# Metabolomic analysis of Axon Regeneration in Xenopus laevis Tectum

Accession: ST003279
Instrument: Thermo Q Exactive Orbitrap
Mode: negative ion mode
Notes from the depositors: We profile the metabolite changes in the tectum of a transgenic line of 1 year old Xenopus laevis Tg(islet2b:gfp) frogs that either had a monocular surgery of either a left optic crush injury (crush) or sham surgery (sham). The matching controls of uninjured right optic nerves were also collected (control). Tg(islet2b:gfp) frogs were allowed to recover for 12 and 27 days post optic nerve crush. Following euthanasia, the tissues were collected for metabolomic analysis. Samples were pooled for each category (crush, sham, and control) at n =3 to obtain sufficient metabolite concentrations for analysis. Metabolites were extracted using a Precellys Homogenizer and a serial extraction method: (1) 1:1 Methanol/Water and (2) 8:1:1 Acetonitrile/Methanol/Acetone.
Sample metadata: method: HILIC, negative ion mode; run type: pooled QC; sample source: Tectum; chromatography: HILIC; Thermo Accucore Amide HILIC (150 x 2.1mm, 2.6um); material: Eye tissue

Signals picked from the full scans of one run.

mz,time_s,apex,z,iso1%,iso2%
195.8111,311,3.7e7,1,2,-
160.8418,311,2.9e7,-,-,-
134.8646,311,1.1e7,-,-,-
164.8359,311,8.1e6,1,2,10
208.0649,311,7.2e6,1,11,32
112.9847,311,7.2e6,-,-,-
173.0912,311,6.0e6,1,5,-
201.8022,311,4.3e6,-,-,-
205.8399,311,3.2e6,-,-,-
207.8370,311,3.0e6,-,-,-
136.8625,311,2.5e6,-,-,-
193.8157,311,2.1e6,-,-,-
80.9739,311,1.5e6,-,-,-
186.1037,311,1.2e6,1,11,-
257.8201,311,1.0e6,-,-,-
200.1194,311,1.0e6,1,11,-
214.1353,311,9.6e5,1,15,-
209.8341,311,9.2e5,-,-,-
286.0819,311,9.2e5,1,15,-
172.8677,311,9.0e5,-,-,-
161.8421,311,7.0e5,-,-,-
82.9531,311,5.8e5,-,-,-
256.0504,311,5.5e5,1,11,36
180.8995,311,5.1e5,-,-,-
223.8499,311,4.0e5,-,-,-
203.7993,311,3.1e5,-,-,-
187.8610,311,3.1e5,-,-,-
259.8171,311,3.1e5,-,-,-
235.0843,311,3.1e5,-,-,-
126.8804,311,2.9e5,-,-,-
125.8996,311,2.4e5,-,-,-
128.9588,312,1.7e6,-,-,-
190.9285,312,1.4e6,1,4,7
255.8230,312,9.0e5,-,-,-
163.8392,312,5.1e5,-,-,-
135.0752,312,3.0e5,-,-,-
189.9316,312,2.7e5,-,-,-
146.9381,312,2.5e5,-,-,-
194.1035,312,2.4e5,-,-,-
75.0077,312,2.3e5,-,-,-
91.0025,313,2.3e8,1,0,1
80.9737,313,2.6e6,-,-,-
105.0183,313,2.1e6,1,3,-
82.9708,313,9.7e5,-,-,-
160.8435,313,3.8e5,-,-,-
91.0025,316,1.8e8,1,0,-
172.0876,316,5.6e7,1,11,1
134.8646,316,1.5e7,-,-,-
208.0647,316,8.2e6,1,10,31
92.0059,316,5.0e6,-,-,-
136.8624,316,3.3e6,-,-,-
170.8705,316,3.1e6,-,-,-
172.8675,316,2.0e6,-,-,-
82.9531,316,1.6e6,-,-,-
118.9299,316,1.5e6,-,-,-
180.8994,316,1.4e6,1,3,28
214.1351,316,1.2e6,-,-,-
286.0817,316,1.2e6,-,-,-
186.1035,316,1.2e6,-,-,-
123.9013,316,6.1e5,-,-,-
173.0848,316,5.9e5,-,-,-
84.9501,316,5.3e5,-,-,-
130.9569,316,5.1e5,-,-,-
120.9270,316,5.0e5,-,-,-
108.9010,316,4.6e5,-,-,-
148.0068,316,4.2e5,-,-,-
136.8612,316,4.2e5,-,-,-
89.0234,316,3.9e5,-,-,-
126.8802,316,3.8e5,-,-,-
155.8736,316,3.7e5,-,-,-
110.8981,316,3.6e5,-,-,-
256.0501,316,3.6e5,-,-,-
174.8646,316,3.4e5,-,-,-
102.9558,316,3.0e5,-,-,-
158.9905,316,2.9e5,-,-,-
125.8995,316,2.8e5,-,-,-
236.0964,316,2.6e5,-,-,-
250.1123,316,2.3e5,-,-,-
235.0840,316,2.3e5,-,-,-
212.9210,316,2.3e5,-,-,-
91.0024,317,8.4e7,1,0,-
91.0025,322,1.5e8,1,0,1
134.8646,322,8.1e6,-,-,-
128.9587,322,7.8e6,1,2,7
173.0909,322,4.1e6,1,5,-
208.0646,322,3.8e6,1,9,33
92.0059,322,3.3e6,-,-,-
218.0935,322,3.3e6,1,13,-
136.8623,322,2.3e6,-,-,-
160.8415,322,1.7e6,-,-,-
190.9282,322,1.6e6,-,-,-
162.8386,322,1.5e6,-,-,-
105.0183,322,1.4e6,-,-,-
118.9299,322,1.3e6,-,-,-
170.8704,322,1.3e6,-,-,-
180.8993,322,1.0e6,-,-,-
214.1350,322,9.6e5,-,-,-
186.1034,322,8.9e5,1,12,-
200.1192,322,7.9e5,-,-,-
172.8674,322,7.6e5,-,-,-
123.9012,322,6.3e5,-,-,-
286.0816,322,5.6e5,-,-,-
136.8612,322,5.5e5,-,-,-
164.8356,322,5.0e5,-,-,-
138.8594,322,4.2e5,-,-,-
120.9269,322,3.9e5,-,-,-
82.9708,322,3.8e5,-,-,-
215.0328,322,3.6e5,-,-,-
108.9010,322,3.5e5,-,-,-
155.8735,322,3.5e5,-,-,-
212.9209,322,3.2e5,-,-,-
148.0067,322,3.2e5,-,-,-
182.8963,322,3.1e5,-,-,-
135.0751,322,2.6e5,-,-,-
146.9379,322,2.6e5,-,-,-
125.8994,322,2.5e5,-,-,-
110.8981,322,2.4e5,-,-,-
91.0025,324,3.7e7,1,0,4
112.9845,324,1.1e6,1,11,5
132.8668,324,8.2e5,-,-,-
91.0025,326,7.9e7,1,0,-
134.8643,326,8.4e6,-,-,-
218.0936,326,8.0e6,1,11,-
208.0646,326,7.9e6,1,10,32
173.0909,326,4.7e6,1,5,-
128.9587,326,3.8e6,1,2,6
160.8415,326,3.7e6,1,3,97
80.9737,326,2.7e6,-,-,-
170.8704,326,2.0e6,-,-,-
180.8993,326,1.5e6,1,4,29
286.0816,326,1.4e6,1,14,-
172.8674,326,1.2e6,1,4,14
118.9298,326,1.1e6,-,-,-
190.9282,326,1.0e6,-,-,-
82.9530,326,1.0e6,-,-,-
186.1034,326,1.0e6,-,-,-
82.9708,326,9.9e5,-,-,-
200.1192,326,7.5e5,1,15,-
158.9905,326,7.0e5,-,-,-
138.8594,326,6.1e5,-,-,-
155.8735,326,6.0e5,-,-,-
148.0067,326,5.1e5,-,-,-
225.0617,326,4.7e5,1,6,-
125.8994,326,4.2e5,-,-,-
381.1610,326,4.0e5,1,21,34
256.0500,326,3.8e5,1,12,38
126.8802,326,3.6e5,-,-,-
125.8982,326,3.3e5,-,-,-
120.9269,326,3.2e5,-,-,-
137.0083,326,3.0e5,-,-,-
212.9209,326,3.0e5,-,-,-
84.9500,326,3.0e5,-,-,-
235.0839,326,2.8e5,-,-,-
232.1094,326,2.8e5,-,-,-
158.8462,326,2.6e5,-,-,-
250.1121,326,2.6e5,1,16,29
260.1410,326,2.3e5,-,-,-
134.8644,327,7.5e6,-,-,-
134.8648,329,1.0e6,-,-,-
91.0025,330,5.9e7,-,-,-
172.0874,330,3.7e7,-,-,-
132.8669,330,1.2e7,-,-,-
80.9737,330,1.5e6,-,-,-
164.8355,330,1.3e6,-,-,-
215.0327,330,8.5e5,1,8,33
214.1349,330,7.7e5,1,18,-
93.0068,330,5.4e5,-,-,-
82.9707,330,5.2e5,-,-,-
148.0066,330,3.2e5,-,-,-
211.0649,330,2.3e5,-,-,-
91.0025,333,5.8e6,-,-,-
91.0024,337,6.1e6,1,2,-
91.0025,339,1.9e7,1,2,-
172.0874,339,7.7e6,1,11,-
132.8669,339,3.3e6,-,-,-
208.0645,339,2.2e6,1,11,30
134.8643,339,1.9e6,-,-,-
218.0934,339,1.3e6,1,12,-
80.9736,339,8.6e5,-,-,-
128.9587,339,3.8e5,-,-,-
82.9530,339,3.8e5,-,-,-
225.0616,339,3.5e5,1,9,-
221.0528,339,3.2e5,-,-,-
231.0817,339,3.2e5,-,-,-
102.9557,339,2.8e5,-,-,-
190.9280,339,2.7e5,-,-,-
180.8991,339,2.7e5,1,3,-
112.9845,342,2.2e6,-,-,-
134.8650,342,6.5e5,-,-,-
180.9725,342,2.5e5,1,3,-
91.0025,347,4.2e6,1,0,-
132.8669,347,7.9e5,-,-,-
208.0644,347,5.2e5,-,-,-
112.9846,351,6.6e5,-,-,-
91.0025,352,1.2e6,-,-,-
91.0024,362,3.1e5,-,-,-
91.0024,371,2.5e5,1,5,2
112.9845,377,2.6e5,1,2,-
91.0024,387,6.3e5,-,-,-
91.0025,391,2.6e5,1,2,-
